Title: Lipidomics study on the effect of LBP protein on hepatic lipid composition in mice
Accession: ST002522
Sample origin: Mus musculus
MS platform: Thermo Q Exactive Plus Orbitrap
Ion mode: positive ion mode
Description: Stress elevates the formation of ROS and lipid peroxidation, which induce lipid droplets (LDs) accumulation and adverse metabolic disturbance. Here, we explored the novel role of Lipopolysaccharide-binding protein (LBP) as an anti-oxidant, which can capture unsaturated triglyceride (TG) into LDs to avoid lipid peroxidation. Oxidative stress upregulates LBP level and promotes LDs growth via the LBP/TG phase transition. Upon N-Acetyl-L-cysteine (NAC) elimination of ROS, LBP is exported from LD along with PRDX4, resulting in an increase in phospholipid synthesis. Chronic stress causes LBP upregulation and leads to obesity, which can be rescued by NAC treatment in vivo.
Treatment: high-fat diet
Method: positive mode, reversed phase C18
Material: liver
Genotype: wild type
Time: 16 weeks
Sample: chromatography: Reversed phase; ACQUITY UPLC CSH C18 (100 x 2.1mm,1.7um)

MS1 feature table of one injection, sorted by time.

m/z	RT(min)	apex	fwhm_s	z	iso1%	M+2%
203.676	12.43	1.5e5	6	-	-	-
211.170	12.43	1.1e5	25	-	-	-
341.306	12.45	1.3e6	10	1	27	-
1221.352	12.45	7.5e5	7	1	107	69
838.633	12.45	7.5e5	10	1	64	46
645.548	12.45	6.7e5	4	-	-	-
1220.350	12.45	5.8e5	6	-	-	-
968.705	12.45	3.6e5	6	-	-	-
732.593	12.45	3.2e5	6	-	-	-
694.550	12.45	2.2e5	4	-	-	-
1404.179	12.47	2.4e6	7	1	103	44
595.533	12.47	1.8e6	7	1	36	-
819.698	12.47	1.2e6	7	1	47	-
1263.058	12.47	6.9e5	7	-	-	-
866.666	12.47	5.6e5	7	1	31	28
907.621	12.47	5.0e5	9	1	86	-
696.653	12.47	4.7e5	8	-	-	-
688.590	12.47	4.6e5	7	-	-	-
689.589	12.47	4.5e5	6	-	-	-
867.612	12.47	3.3e5	9	1	55	-
202.661	12.47	3.0e5	5	-	-	-
719.563	12.47	2.7e5	8	-	-	-
783.613	12.47	2.5e5	9	-	-	-
841.141	12.47	2.2e5	8	2	110	-
878.146	12.47	2.1e5	7	-	-	-
287.223	12.47	1.5e5	16	-	-	-
808.585	12.47	1.4e5	15	-	-	-
225.150	12.47	1.3e5	16	-	-	-
875.139	12.47	1.3e5	11	-	-	-
877.642	12.50	2.4e6	8	1	56	15
810.156	12.50	1.4e6	5	-	-	-
1574.336	12.50	7.0e5	5	-	-	-
887.595	12.50	6.6e5	8	-	-	-
202.410	12.50	6.2e5	7	-	-	-
301.544	12.50	5.2e5	12	-	-	-
814.632	12.50	4.1e5	8	-	-	-
872.628	12.50	3.9e5	8	-	-	-
202.416	12.50	3.4e5	5	-	-	-
679.486	12.50	3.4e5	5	-	-	-
1013.617	12.50	3.1e5	9	-	-	-
886.592	12.50	3.0e5	9	-	-	-
806.644	12.50	2.9e5	5	-	-	-
955.582	12.50	2.6e5	8	-	-	-
856.653	12.50	2.3e5	5	-	-	-
848.623	12.50	2.2e5	5	-	-	-
1008.603	12.50	2.1e5	5	-	-	-
371.317	12.50	2.0e5	26	-	-	-
460.365	12.50	1.9e5	15	-	-	-
328.258	12.50	1.5e5	16	-	-	-
257.140	12.50	1.2e5	19	-	-	-
1430.191	12.52	1.2e6	7	1	74	48
871.624	12.52	4.4e5	9	-	-	-
878.820	12.52	3.4e5	23	-	-	-
413.313	12.52	3.4e5	7	-	-	-
929.605	12.52	3.1e5	9	1	62	-
939.612	12.52	3.1e5	8	1	53	-
680.485	12.52	2.6e5	11	-	-	-
282.252	12.52	2.1e5	11	-	-	-
329.234	12.52	1.2e5	263	-	-	-
369.265	12.52	1.2e5	16	-	-	-
211.134	12.52	1.1e5	50	-	-	-
945.630	12.54	6.1e5	9	1	60	-
722.668	12.54	4.4e5	5	1	46	-
874.636	12.54	1.8e5	11	-	-	-
675.472	12.54	1.8e5	9	-	-	-
255.197	12.54	1.2e5	19	-	-	-
711.518	12.56	1.6e6	5	1	35	-
621.548	12.56	1.4e6	6	1	50	-
705.501	12.56	4.4e5	5	1	40	-
701.490	12.56	3.2e5	5	1	43	-
283.192	12.56	1.9e5	263	-	-	-
728.506	12.56	1.3e5	5	-	-	-
810.604	12.58	1.7e5	18	-	-	-
331.004	12.58	1.1e5	5	-	-	-
698.259	12.60	1.5e5	8	-	-	-
699.259	12.60	1.1e5	5	-	-	-
782.654	12.63	2.0e5	5	-	-	-
550.632	12.63	1.5e5	7	-	-	-
685.521	12.68	7.5e5	8	1	47	14
758.607	12.68	1.2e5	18	-	-	-
664.592	12.70	2.4e6	8	1	48	-
746.612	12.70	1.3e6	7	1	59	15
774.605	12.70	9.9e5	7	1	50	13
751.568	12.70	8.6e5	7	1	53	-
494.532	12.70	7.2e5	5	1	40	-
767.542	12.70	5.0e5	7	1	57	-
692.624	12.70	4.2e5	8	1	42	-
337.275	12.70	4.1e5	7	-	-	-
842.668	12.70	3.1e5	7	1	50	-
796.586	12.70	3.0e5	7	1	54	-
749.552	12.70	2.9e5	5	-	-	-
581.638	12.70	1.5e5	7	-	-	-
629.556	12.70	1.1e5	10	-	-	-
759.613	12.70	9.9e4	8	-	-	-
620.601	12.72	1.2e6	7	1	46	-
602.591	12.72	4.2e5	7	-	-	-
566.553	12.72	1.5e5	10	-	-	-
818.568	12.72	1.4e5	7	-	-	-
642.584	12.74	1.5e6	7	1	43	10
876.806	12.74	7.0e5	5	1	53	-
874.790	12.74	4.0e5	5	1	71	-
881.762	12.74	2.9e5	12	1	48	-
904.836	12.74	2.9e5	5	1	57	-
902.821	12.74	2.5e5	12	-	-	-
788.618	12.74	1.9e5	5	-	-	-
879.747	12.74	1.8e5	14	-	-	-
800.621	12.74	1.4e5	8	-	-	-
787.614	12.74	1.3e5	14	-	-	-
848.775	12.74	1.2e5	15	-	-	-
769.599	12.74	1.0e5	14	-	-	-
681.691	12.77	2.6e5	7	-	-	-
232.117	12.77	1.0e5	169	-	-	-
463.451	12.79	1.9e6	7	1	29	-
576.574	12.79	1.3e6	7	1	41	9
632.541	12.79	3.1e5	7	1	53	-
695.707	12.79	2.7e5	6	-	-	-
652.639	12.79	2.6e5	6	-	-	-
638.621	12.79	2.3e5	6	-	-	-
832.668	12.81	1.2e6	6	1	49	14
810.688	12.81	6.4e5	7	1	58	-
792.675	12.81	1.2e5	6	-	-	-
837.687	12.81	1.0e5	6	-	-	-
668.599	12.84	1.5e6	7	1	48	13
815.704	12.84	4.4e5	8	1	54	15
693.547	12.84	2.2e5	7	-	-	-
688.592	12.84	1.6e5	7	1	46	-
646.617	12.86	1.1e6	7	1	48	-
628.607	12.86	3.5e5	7	1	50	-
757.600	12.86	2.0e5	14	-	-	-
684.574	12.86	1.6e5	6	-	-	-
628.555	12.86	1.2e5	66	-	-	-
766.660	12.88	5.5e5	7	1	55	-
822.627	12.88	2.9e5	6	1	53	28
874.641	12.88	1.8e5	7	1	56	-
838.682	12.88	1.0e5	7	-	-	-
830.733	12.88	9.8e4	22	-	-	-
642.584	12.91	2.6e6	7	1	43	9
620.602	12.91	1.8e6	7	1	45	12
789.689	12.91	1.1e6	8	1	48	14
602.591	12.91	7.7e5	7	1	40	14
811.671	12.91	2.5e5	6	1	40	-
658.558	12.91	2.3e5	7	-	-	-
752.645	12.91	1.1e5	15	-	-	-
669.547	12.96	1.5e6	7	1	45	10
664.592	12.96	9.5e5	7	1	44	-
269.228	12.96	6.4e5	7	-	-	-
685.521	12.96	3.4e5	7	-	-	-
827.705	12.96	2.5e5	8	1	54	-
692.624	12.96	1.3e5	7	-	-	-
605.516	12.98	1.4e5	6	-	-	-
783.616	12.98	1.2e5	15	-	-	-
737.574	13.00	6.6e5	6	1	48	-
732.618	13.00	5.8e5	7	1	46	-
753.547	13.00	2.6e5	6	-	-	-
743.710	13.00	1.1e5	6	-	-	-
833.715	13.02	7.5e5	8	1	48	17
695.563	13.02	2.0e5	7	1	52	-
855.697	13.02	1.9e5	7	1	58	-
420.321	13.02	1.5e5	10	-	-	-
690.608	13.02	1.4e5	6	1	62	-
1027.635	13.02	1.1e5	7	-	-	-
891.659	13.05	7.7e5	8	1	49	15
631.532	13.05	6.7e5	7	1	44	-
626.576	13.05	4.2e5	7	1	40	-
959.646	13.05	2.6e5	7	1	48	-
839.645	13.05	2.4e5	6	-	-	-
647.505	13.05	2.0e5	6	-	-	-
824.173	13.05	1.9e5	6	-	-	-
200.419	13.05	1.8e5	8	-	-	-
885.641	13.05	1.7e5	7	1	80	-
881.629	13.05	1.6e5	8	-	-	-
921.638	13.05	1.5e5	6	-	-	-
901.614	13.05	1.4e5	8	1	69	-
641.515	13.05	1.3e5	10	-	-	-
200.425	13.05	1.1e5	6	-	-	-
953.629	13.05	1.1e5	6	-	-	-
943.621	13.05	1.1e5	6	-	-	-
969.601	13.05	1.0e5	6	-	-	-
745.600	13.07	2.8e5	14	1	50	-
657.547	13.07	2.2e5	8	-	-	-
740.646	13.07	2.0e5	13	1	49	-
652.592	13.07	1.5e5	8	1	42	-
776.657	13.07	1.3e5	8	-	-	-
807.688	13.09	2.3e5	15	-	-	-
808.684	13.09	2.0e5	14	-	-	-
859.256	13.12	1.2e6	7	1	81	69
787.589	13.12	5.5e5	14	1	48	-
794.692	13.12	3.3e5	15	1	49	16
874.271	13.12	2.3e5	7	1	88	63
873.272	13.12	1.9e5	7	-	-	-
467.376	13.12	1.1e5	17	-	-	-
836.739	13.12	1.0e5	11	1	55	-
902.821	13.12	1.0e5	8	-	-	-
771.615	13.14	1.7e6	14	1	54	16
766.660	13.14	1.4e6	14	1	55	17
269.228	13.14	9.3e5	7	1	22	-
1295.372	13.14	3.7e5	6	1	110	93
1294.371	13.14	2.8e5	6	-	-	-
653.552	13.14	1.7e5	6	-	-	-
831.672	13.16	1.5e5	14	1	53	-
